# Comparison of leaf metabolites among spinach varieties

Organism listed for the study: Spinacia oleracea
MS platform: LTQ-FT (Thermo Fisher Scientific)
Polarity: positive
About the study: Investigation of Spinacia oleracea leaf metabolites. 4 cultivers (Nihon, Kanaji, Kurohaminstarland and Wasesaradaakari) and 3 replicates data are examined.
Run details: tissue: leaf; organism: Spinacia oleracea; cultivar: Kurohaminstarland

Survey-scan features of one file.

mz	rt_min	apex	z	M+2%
810.399	0.27	5.1e4	-	-
539.603	0.30	8.1e3	-	-
188.019	0.35	1.6e4	-	-
304.637	0.35	8.9e3	-	-
540.933	0.38	5.0e3	-	-
554.265	0.48	6.0e3	-	-
551.852	0.48	4.0e3	-	-
308.000	0.54	3.6e4	-	-
189.018	0.54	8.9e3	-	-
610.268	0.57	1.2e4	-	-
376.023	0.57	3.9e3	-	-
309.997	0.60	2.8e4	-	-
304.637	0.60	6.6e3	-	-
1253.533	0.60	5.1e3	-	-
381.035	0.63	2.5e4	-	-
117.590	0.63	6.6e3	-	-
830.392	0.63	5.2e3	-	-
819.417	0.66	5.9e3	-	-
309.004	0.66	5.6e3	-	-
1139.654	0.70	6.6e3	-	-
540.599	0.70	6.0e3	-	-
541.270	0.70	5.5e3	-	-
236.182	0.73	8.6e3	-	-
641.271	0.76	5.8e3	-	-
359.744	0.78	7.1e3	-	-
359.754	0.78	6.7e3	-	-
1116.057	0.78	6.0e3	-	-
309.998	0.84	3.2e4	-	-
382.029	0.84	1.9e4	-	-
188.020	0.84	1.7e4	-	-
311.995	0.84	1.0e4	-	-
376.023	0.84	8.6e3	-	-
378.020	0.84	6.0e3	-	-
382.029	0.94	2.2e4	-	-
304.637	0.94	8.3e3	-	-
540.955	0.94	6.0e3	-	-
608.267	0.94	5.2e3	-	-
189.020	0.94	5.1e3	-	-
609.263	0.97	5.5e4	1	-
541.282	0.97	3.0e4	-	-
188.019	0.97	1.5e4	-	-
377.036	0.97	6.1e3	-	-
811.938	1.00	3.9e3	-	-
1253.534	1.03	6.8e3	-	-
377.046	1.06	5.9e3	-	-
810.966	1.06	4.0e3	-	-
309.998	1.13	2.7e4	-	-
189.018	1.16	9.7e3	-	-
415.198	1.16	9.1e3	-	-
844.459	1.16	4.1e3	-	-
539.626	1.22	8.6e3	-	-
394.337	1.22	7.1e3	-	-
359.751	1.22	6.5e3	-	-
610.267	1.24	1.2e4	1	-
625.275	1.24	8.7e3	-	-
830.392	1.24	4.0e3	-	-
308.001	1.27	4.0e4	-	-
309.997	1.27	2.9e4	-	-
553.930	1.27	1.4e4	-	-
117.590	1.27	6.0e3	-	-
188.020	1.30	1.5e4	-	-
548.269	1.30	8.9e3	-	-
304.637	1.30	8.0e3	-	-
539.618	1.35	8.5e3	-	-
269.813	1.35	7.0e3	-	-
1140.654	1.35	4.3e3	-	-
819.415	1.38	7.2e3	-	-
189.018	1.40	1.2e4	-	-
376.023	1.40	6.7e3	-	-
609.243	1.40	6.6e3	-	-
609.263	1.49	5.7e4	-	-
378.030	1.49	3.0e4	-	-
304.637	1.49	9.1e3	-	-
579.270	1.49	6.6e3	-	-
1495.695	1.52	9.8e3	-	-
540.935	1.52	6.9e3	-	-
810.934	1.56	2.4e4	-	-
188.019	1.56	1.6e4	-	-
394.315	1.56	1.1e4	-	-
562.837	1.56	8.2e3	-	-
812.918	1.56	7.3e3	-	-
405.218	1.56	5.9e3	-	-
1219.560	1.65	7.3e3	-	-
235.182	1.68	2.1e4	-	-
540.620	1.68	5.7e3	-	-
1361.763	1.71	9.5e3	-	-
359.747	1.71	6.9e3	-	-
469.354	1.71	5.0e3	-	-
610.267	1.73	1.2e4	-	-
553.582	1.73	4.0e3	-	-
304.637	1.78	7.5e3	-	-
311.001	1.78	6.1e3	-	-
641.270	1.78	6.0e3	-	-
1080.886	1.81	6.8e3	-	-
236.184	1.84	5.4e4	-	-
308.001	1.84	3.2e4	-	-
189.018	1.84	1.3e4	-	-
376.023	1.84	6.3e3	-	-
378.020	1.84	5.7e3	-	-
1140.661	1.84	4.5e3	-	-
